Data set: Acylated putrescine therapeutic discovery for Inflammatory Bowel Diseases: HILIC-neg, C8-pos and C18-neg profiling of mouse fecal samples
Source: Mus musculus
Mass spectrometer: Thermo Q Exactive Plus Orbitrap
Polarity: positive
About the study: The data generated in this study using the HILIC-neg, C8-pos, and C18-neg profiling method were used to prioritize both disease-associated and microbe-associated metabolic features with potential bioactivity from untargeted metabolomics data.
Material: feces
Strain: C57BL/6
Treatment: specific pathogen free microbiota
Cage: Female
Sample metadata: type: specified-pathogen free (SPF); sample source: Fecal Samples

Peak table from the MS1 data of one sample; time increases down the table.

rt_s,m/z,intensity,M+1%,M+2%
230,567.318,1.8e6,40,-
230,616.427,1.3e6,-,-
230,616.811,1.2e6,32,-
230,816.403,8.1e5,100,-
230,628.067,6.2e5,62,-
230,667.583,5.5e5,-,-
230,639.576,5.5e5,-,-
230,643.904,4.5e5,-,-
230,650.080,4.3e5,-,-
230,846.088,4.2e5,-,-
230,815.566,3.6e5,-,-
230,346.259,3.5e5,-,-
230,371.258,1.2e6,33,-
230,638.823,7.0e5,-,-
230,619.311,6.0e5,-,-
230,589.300,5.4e5,-,-
230,831.401,4.3e5,-,-
230,855.560,3.3e5,-,-
230,802.062,3.3e5,-,-
231,551.323,1.7e6,32,-
231,574.407,9.5e5,17,-
231,628.319,8.1e5,41,-
231,493.247,7.2e5,-,-
231,405.300,5.3e5,-,-
231,351.214,4.8e5,-,-
231,901.534,3.7e5,78,-
231,605.804,3.7e5,104,-
231,343.263,1.4e6,18,-
231,440.337,1.3e6,-,-
231,847.547,1.3e6,83,-
231,660.453,1.2e6,31,-
231,447.251,1.2e6,32,-
231,838.552,1.1e6,-,-
231,639.075,1.0e6,-,-
231,555.310,9.4e5,27,-
231,617.311,9.1e5,-,-
231,834.609,8.2e5,50,-
231,704.478,7.7e5,34,-
231,313.216,6.5e5,-,-
231,507.263,6.4e5,-,-
231,344.316,6.0e5,-,-
231,468.332,5.9e5,-,-
231,858.537,5.8e5,73,-
231,861.546,5.7e5,69,-
231,423.311,5.1e5,-,-
231,345.279,5.0e5,-,-
231,617.430,4.5e5,-,-
231,632.310,4.3e5,98,-
231,787.051,4.1e5,-,-
231,394.911,4.1e5,-,-
231,799.572,3.9e5,-,-
231,319.241,3.8e5,-,-
231,594.798,3.6e5,111,-
231,484.363,3.3e5,-,-
231,736.391,3.3e5,-,-
231,276.196,1.5e6,21,-
231,836.556,8.1e5,119,-
231,639.325,7.2e5,-,-
231,649.829,5.6e5,46,-
231,918.496,4.3e5,62,-
231,1051.690,4.2e5,167,-
231,243.159,4.1e5,-,-
231,660.331,3.8e5,-,-
231,269.211,3.2e5,-,-
231,383.269,3.2e5,-,-
232,643.403,5.0e5,-,-
232,405.283,4.5e5,-,-
232,682.092,4.4e5,-,-
232,1062.680,4.1e5,127,-
232,748.505,3.5e5,-,-
232,632.412,3.2e5,-,-
232,671.337,1.4e6,-,-
232,671.086,1.3e6,46,-
232,681.841,4.6e5,-,-
232,661.661,4.6e5,125,-
232,769.475,3.5e5,-,-
232,254.211,1.6e6,14,-
232,670.835,1.0e6,41,-
232,386.290,7.8e5,-,-
232,332.290,7.6e5,-,-
232,645.362,7.2e5,-,-
232,693.099,5.8e5,111,-
232,441.339,5.4e5,-,-
232,692.848,4.9e5,103,-
232,601.301,4.2e5,-,-
232,660.079,4.1e5,-,-
232,632.913,4.0e5,-,-
232,715.361,4.0e5,-,-
232,659.829,3.6e5,-,-
232,648.822,3.5e5,81,-
232,290.269,3.3e5,-,-
232,563.322,1.2e6,-,-
232,272.222,1.2e6,17,-
232,603.315,7.2e5,62,-
232,787.387,4.2e5,-,-
232,1074.589,3.7e5,-,-
233,662.330,4.1e5,-,-
233,714.105,3.5e5,-,-
233,321.206,3.3e5,-,-
233,385.342,1.4e6,23,-
233,821.554,7.2e5,51,-
233,649.073,4.5e5,-,-
233,644.359,1.4e6,-,-
233,725.111,8.4e5,58,-
233,412.306,5.6e5,28,-
233,736.117,4.3e5,-,-
233,704.343,4.3e5,78,-
233,499.265,4.1e5,-,-
233,443.317,3.3e5,-,-
233,703.600,3.3e5,-,-
233,256.227,1.7e6,15,-
233,724.860,8.2e5,112,-
233,406.295,7.8e5,30,-
233,243.195,6.6e5,-,-
233,550.341,4.6e5,-,-
233,367.209,4.4e5,-,-
234,239.161,9.6e5,-,-
234,310.235,5.3e5,-,-
234,409.256,3.5e5,-,-
234,298.274,3.4e5,-,-
234,501.499,3.4e5,-,-
234,410.290,1.6e6,24,-
234,315.253,8.9e5,-,-
234,579.317,6.5e5,35,-
234,372.347,5.9e5,-,-
234,333.204,5.6e5,-,-
234,594.634,5.0e5,-,-
234,779.136,4.2e5,-,-
234,378.231,3.9e5,-,-
234,396.927,3.7e5,-,-
234,734.029,3.4e5,-,-
234,301.285,3.3e5,-,-
234,300.290,1.9e6,20,-
234,297.242,1.5e6,19,-
234,882.433,1.2e6,81,-
234,778.885,5.0e5,71,-
234,703.098,3.4e5,-,-
234,517.350,6.1e5,38,-
234,626.916,5.1e5,-,-
234,299.258,4.6e5,-,-
234,526.247,3.3e5,-,-
235,339.250,1.3e6,21,-
235,594.300,5.0e5,-,-
235,425.337,4.7e5,-,-
235,627.117,4.5e5,-,-
235,609.306,4.2e5,-,-
235,263.237,3.6e5,-,-
235,513.319,4.5e5,45,-
235,356.279,3.4e5,-,-
235,294.206,1.6e6,17,-
235,281.247,1.1e6,20,-
235,670.135,3.6e5,-,-
236,313.237,5.9e5,-,-
236,344.279,5.4e5,-,-
236,405.263,4.8e5,-,-
236,256.300,3.9e5,-,-
236,327.078,1.5e6,19,-
236,674.468,1.1e6,31,-
236,666.667,6.4e5,-,-
236,256.190,5.6e5,-,-
236,368.279,5.2e5,-,-
236,713.355,4.0e5,-,-
236,390.277,5.2e5,38,-
236,718.494,6.8e5,-,-
236,270.243,4.5e5,-,-
236,762.521,3.7e5,-,-
237,434.303,6.3e5,-,-
237,412.290,7.3e5,37,-
237,387.193,6.8e5,-,-
237,713.757,3.9e5,-,-
237,438.876,9.8e5,-,-
237,667.949,9.7e5,-,-
237,483.308,7.8e5,30,-
237,667.001,5.6e5,-,-
237,885.751,4.7e5,-,-
237,465.924,1.4e6,-,-
237,880.754,1.1e6,22,-
237,702.407,9.5e5,43,-
237,575.326,8.6e5,29,-
237,468.844,7.7e5,-,-
237,663.955,6.0e5,-,-
237,470.841,5.9e5,-,-
237,432.854,5.5e5,-,-
237,403.295,4.9e5,-,-
237,467.921,3.8e5,-,-
237,878.758,3.6e5,-,-
237,466.847,3.5e5,-,-
238,882.751,1.9e6,21,99
238,886.745,1.4e6,21,57
238,318.922,1.3e6,-,-
238,322.916,7.2e5,-,-
238,270.206,4.8e5,-,-
238,432.860,4.0e5,-,-
238,455.902,3.5e5,-,-
238,320.919,1.6e6,-,-
238,432.916,5.3e5,-,-
238,738.366,4.7e5,116,-
238,257.174,3.6e5,-,-
238,665.952,9.9e5,27,-
238,453.368,8.9e5,35,-
239,669.946,4.0e5,-,-
239,235.169,1.3e6,18,-
239,323.221,1.0e6,28,-
239,589.302,5.5e5,40,-
239,286.238,5.4e5,-,-
239,252.193,3.8e5,-,-
239,230.211,1.9e6,14,-
239,499.339,1.7e6,41,-
239,343.154,5.7e5,-,-
239,459.345,3.7e5,-,-
240,365.277,1.4e6,25,-
240,439.353,9.7e5,28,-
240,387.358,4.7e5,-,-
240,240.232,5.8e5,-,-
240,408.395,5.3e5,26,-
240,423.326,4.0e5,-,-
240,497.324,7.7e5,-,-
241,295.227,1.8e6,18,-
241,946.528,1.8e6,57,20
241,330.264,1.6e6,20,-
241,732.510,7.4e5,37,-
241,419.298,6.9e5,57,-
241,515.334,6.3e5,31,-
241,525.307,5.7e5,30,-
241,327.253,5.0e5,24,-
241,397.285,7.0e5,47,-
241,405.300,3.5e5,-,-
241,422.326,3.3e5,-,-
241,388.342,9.2e5,30,-
241,238.144,6.8e5,21,-
241,485.338,3.4e5,59,-
241,968.510,3.3e5,64,-
241,413.266,1.8e6,29,-
241,221.117,1.2e6,15,-
241,463.325,6.7e5,51,-
241,441.312,6.7e5,65,-
241,367.245,6.1e5,30,-
241,291.195,4.1e5,-,-
241,776.536,3.5e5,40,-
241,254.248,3.5e5,-,-
242,374.985,6.7e5,-,-
242,339.268,5.9e5,31,-
242,376.982,8.3e5,-,-
242,344.316,5.4e5,38,32
242,591.317,4.7e5,42,-
242,378.979,4.0e5,-,-
243,337.235,1.4e6,21,-
243,391.246,5.7e5,-,-
243,409.342,4.9e5,27,-
243,271.190,3.6e5,-,-
243,370.295,8.6e5,25,-
243,313.143,5.0e5,20,-
243,315.253,3.9e5,-,-
243,351.253,7.3e5,-,-
243,497.360,4.7e5,36,-
244,223.064,6.7e5,-,-
244,492.405,6.5e5,35,-
244,457.367,3.8e5,-,-
244,468.332,3.9e5,33,-
244,297.082,3.3e5,-,-
244,256.227,1.0e6,18,-
244,490.389,6.4e5,-,-
244,398.326,5.4e5,-,-
244,495.345,3.8e5,31,-
244,288.253,3.2e5,-,-
245,669.491,3.6e5,38,-
245,453.368,1.7e6,29,-
245,438.319,9.4e5,-,-
245,702.407,9.3e5,38,-
245,647.509,8.0e5,43,-
245,306.204,6.1e5,-,-
245,628.364,5.9e5,40,-
245,507.377,4.3e5,54,-
245,455.352,3.9e5,30,-
245,249.185,1.6e6,19,-
245,259.190,1.5e6,16,-
245,228.268,1.3e6,17,-
245,352.321,9.5e5,27,-
245,386.326,8.4e5,-,-
245,376.306,8.0e5,18,-
245,332.279,4.2e5,-,-
245,339.251,4.1e5,-,-
245,464.358,3.4e5,29,-
245,293.211,1.8e6,19,-
245,598.337,1.7e6,34,8
245,620.319,9.5e5,36,-
245,424.342,9.2e5,30,-
245,275.200,8.1e5,22,-
245,315.194,7.2e5,-,-
245,420.332,6.0e5,30,-
245,384.311,5.0e5,-,-
245,504.312,4.9e5,-,-
245,302.144,4.4e5,-,-
245,251.200,3.2e5,-,-
246,482.330,9.2e5,25,-
246,350.305,5.3e5,-,-
246,615.364,1.7e6,40,10
247,426.307,1.1e6,43,-
247,244.227,6.9e5,17,-
247,321.149,3.8e5,-,-
247,310.201,1.2e6,19,-
247,448.319,9.4e5,55,-
247,382.280,9.3e5,43,-
247,393.261,6.7e5,26,-
247,404.293,6.7e5,37,-
247,353.268,5.2e5,-,-
247,514.358,4.9e5,56,-
247,361.237,3.9e5,22,-
247,318.327,3.6e5,-,-
247,373.766,1.0e6,28,-
247,302.269,5.2e5,18,-
247,470.332,8.0e5,58,-
247,492.345,7.8e5,43,-
247,298.347,4.9e5,25,-
247,286.274,4.2e5,18,-
248,414.321,7.6e5,-,-
248,396.311,5.7e5,-,-
248,269.247,4.5e5,21,-
248,298.274,1.4e6,22,-
248,320.256,8.0e5,23,-
248,280.263,6.9e5,-,-
248,406.293,4.8e5,31,-
248,503.371,3.4e5,36,-
248,522.891,1.9e6,12,94
248,520.894,9.4e5,12,-
248,273.185,7.3e5,-,-
248,542.876,6.7e5,-,-
248,324.251,5.4e5,26,-
249,544.873,1.4e6,14,95
249,526.885,9.8e5,13,31
249,548.867,7.3e5,-,-
249,539.918,3.3e5,-,-
249,285.242,1.1e6,20,-
249,272.295,1.4e6,20,-
249,271.227,3.7e5,24,-
250,368.316,1.5e6,23,-
250,390.298,1.2e6,25,-
251,599.572,1.2e6,41,9
251,372.311,4.0e5,-,-
251,490.389,5.3e5,-,-
252,285.206,1.7e6,-,-
252,413.266,9.6e5,28,-
252,480.353,5.4e5,33,-
252,367.332,4.5e5,23,-
252,449.154,5.5e5,27,-
252,494.420,5.5e5,48,-
252,499.376,4.6e5,37,-
252,267.195,4.4e5,-,-
252,521.868,4.6e5,33,-
253,804.568,1.4e6,41,14
253,455.829,4.9e5,38,-
253,306.204,9.6e5,17,-
253,301.248,7.5e5,15,-
253,315.264,4.5e5,22,-
253,402.788,1.1e6,46,-
253,521.367,8.1e5,-,-
253,433.314,8.0e5,45,-
253,455.327,1.1e6,17,-
253,411.803,1.0e6,32,-
253,477.340,1.0e6,49,-
253,499.354,8.8e5,63,-
253,543.380,5.0e5,60,-
253,241.216,3.7e5,-,-
254,582.343,1.4e6,44,12
254,340.282,1.1e6,20,-
254,946.529,8.0e5,61,21
254,326.269,5.0e5,-,-
254,247.227,4.9e5,19,29
254,275.222,1.2e6,19,-
254,351.253,9.6e5,25,-
254,510.286,4.8e5,29,-
254,308.279,3.2e5,-,-
255,291.253,4.8e5,-,-
255,273.206,6.0e5,18,-
255,329.211,4.0e5,-,-
255,599.369,1.8e6,40,11
255,253.216,8.0e5,20,-
255,604.325,5.3e5,-,-
255,310.238,1.3e6,17,-
256,235.205,3.8e5,-,-
256,481.329,6.3e5,-,-
256,367.246,3.9e5,18,-
256,469.325,3.4e5,47,-
257,335.165,9.3e5,21,-
257,357.147,6.1e5,-,-
257,388.282,3.7e5,26,-
257,366.300,8.7e5,26,-
258,342.336,8.8e5,-,-
258,497.324,4.4e5,38,-
258,309.204,3.8e5,-,-
259,304.248,1.6e6,17,-
259,437.374,1.3e6,29,-
259,537.460,7.7e5,32,-
259,467.384,5.0e5,-,-
259,459.357,4.8e5,30,-
259,310.310,3.6e5,27,-
259,296.198,3.5e5,-,-
259,493.307,7.3e5,30,-
259,393.307,5.5e5,-,-
259,371.326,1.7e6,25,-
